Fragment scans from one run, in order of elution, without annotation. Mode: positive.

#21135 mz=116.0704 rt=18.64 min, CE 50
mz:70.065 ab:100
mz:116.070 ab:21

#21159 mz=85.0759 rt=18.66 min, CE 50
mz:50.957 ab:100
mz:50.994 ab:83
mz:77.912 ab:91

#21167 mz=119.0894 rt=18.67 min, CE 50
mz:55.652 ab:64
mz:63.400 ab:55
mz:73.084 ab:100
mz:91.055 ab:88

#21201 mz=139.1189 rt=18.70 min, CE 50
mz:70.065 ab:50
mz:136.166 ab:50
mz:139.123 ab:100

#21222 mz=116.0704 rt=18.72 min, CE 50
mz:70.065 ab:100
mz:116.070 ab:22

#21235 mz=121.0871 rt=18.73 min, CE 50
mz:56.049 ab:20
mz:74.078 ab:60
mz:94.073 ab:16
mz:104.057 ab:56
mz:121.084 ab:100

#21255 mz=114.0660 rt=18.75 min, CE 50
mz:44.049 ab:100
mz:68.049 ab:58
mz:114.066 ab:91

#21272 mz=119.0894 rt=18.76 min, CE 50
mz:40.823 ab:40
mz:43.097 ab:37
mz:48.469 ab:42
mz:56.713 ab:41
mz:73.084 ab:100
mz:86.108 ab:37

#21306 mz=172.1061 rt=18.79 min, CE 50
mz:73.090 ab:97
mz:95.933 ab:89
mz:100.892 ab:94
mz:153.065 ab:100

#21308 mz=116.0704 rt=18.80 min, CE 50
mz:70.065 ab:100
mz:116.071 ab:22

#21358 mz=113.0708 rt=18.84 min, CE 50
mz:44.049 ab:100
mz:48.152 ab:58
mz:55.252 ab:51
mz:57.433 ab:50
mz:86.650 ab:48
mz:92.624 ab:49
mz:113.071 ab:64

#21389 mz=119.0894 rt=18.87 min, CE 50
mz:45.054 ab:93
mz:87.356 ab:100
mz:89.516 ab:90

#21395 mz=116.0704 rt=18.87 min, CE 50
mz:70.065 ab:100
mz:116.070 ab:21

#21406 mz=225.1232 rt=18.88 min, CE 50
mz:84.044 ab:100
mz:86.096 ab:63
mz:111.056 ab:69
mz:225.125 ab:51

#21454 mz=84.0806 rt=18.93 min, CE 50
mz:56.049 ab:30
mz:84.081 ab:100

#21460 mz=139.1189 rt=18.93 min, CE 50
mz:50.980 ab:75
mz:70.065 ab:68
mz:92.110 ab:100

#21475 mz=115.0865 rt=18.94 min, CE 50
mz:70.065 ab:100
mz:115.087 ab:7

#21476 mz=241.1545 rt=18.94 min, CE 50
mz:72.081 ab:100
mz:82.065 ab:65
mz:86.097 ab:63
mz:241.156 ab:50

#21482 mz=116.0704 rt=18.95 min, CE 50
mz:70.065 ab:100
mz:116.070 ab:21

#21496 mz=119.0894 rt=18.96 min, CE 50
mz:63.916 ab:50
mz:73.084 ab:100
mz:74.542 ab:43
mz:74.547 ab:55
mz:103.055 ab:71
mz:112.167 ab:49

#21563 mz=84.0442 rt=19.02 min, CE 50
mz:56.049 ab:100
mz:84.044 ab:100

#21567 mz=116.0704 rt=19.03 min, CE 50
mz:70.065 ab:100
mz:116.070 ab:20

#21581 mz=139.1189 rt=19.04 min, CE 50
mz:40.777 ab:57
mz:46.041 ab:68
mz:51.186 ab:76
mz:53.273 ab:78
mz:70.309 ab:88
mz:92.110 ab:100

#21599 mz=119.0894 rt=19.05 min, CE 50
mz:46.452 ab:84
mz:55.571 ab:100
mz:74.722 ab:97
mz:85.742 ab:80

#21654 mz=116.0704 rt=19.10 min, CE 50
mz:70.065 ab:100
mz:116.070 ab:22

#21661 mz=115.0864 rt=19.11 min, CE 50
mz:70.065 ab:100
mz:113.044 ab:4
mz:115.086 ab:9

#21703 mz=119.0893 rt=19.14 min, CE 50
mz:50.976 ab:83
mz:72.081 ab:100
mz:90.012 ab:79
mz:91.055 ab:93

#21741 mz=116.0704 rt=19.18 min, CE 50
mz:70.065 ab:100
mz:116.070 ab:22

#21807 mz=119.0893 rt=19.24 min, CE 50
mz:44.006 ab:61
mz:73.084 ab:100
mz:76.082 ab:69
mz:80.942 ab:61

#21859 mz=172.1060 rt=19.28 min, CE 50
mz:47.702 ab:47
mz:49.288 ab:53
mz:54.872 ab:54
mz:58.454 ab:49
mz:71.360 ab:45
mz:111.889 ab:48
mz:126.101 ab:100

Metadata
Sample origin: Escherichia coli
Instrument: Thermo Orbitrap Exploris 240
Material: culture supernatant
Strain: clinical isolate
Dose: 4x MIC
Time: 2 h
Run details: treatment: 4MIC CZA - 0MIC TGC; timepoint: 2h
Data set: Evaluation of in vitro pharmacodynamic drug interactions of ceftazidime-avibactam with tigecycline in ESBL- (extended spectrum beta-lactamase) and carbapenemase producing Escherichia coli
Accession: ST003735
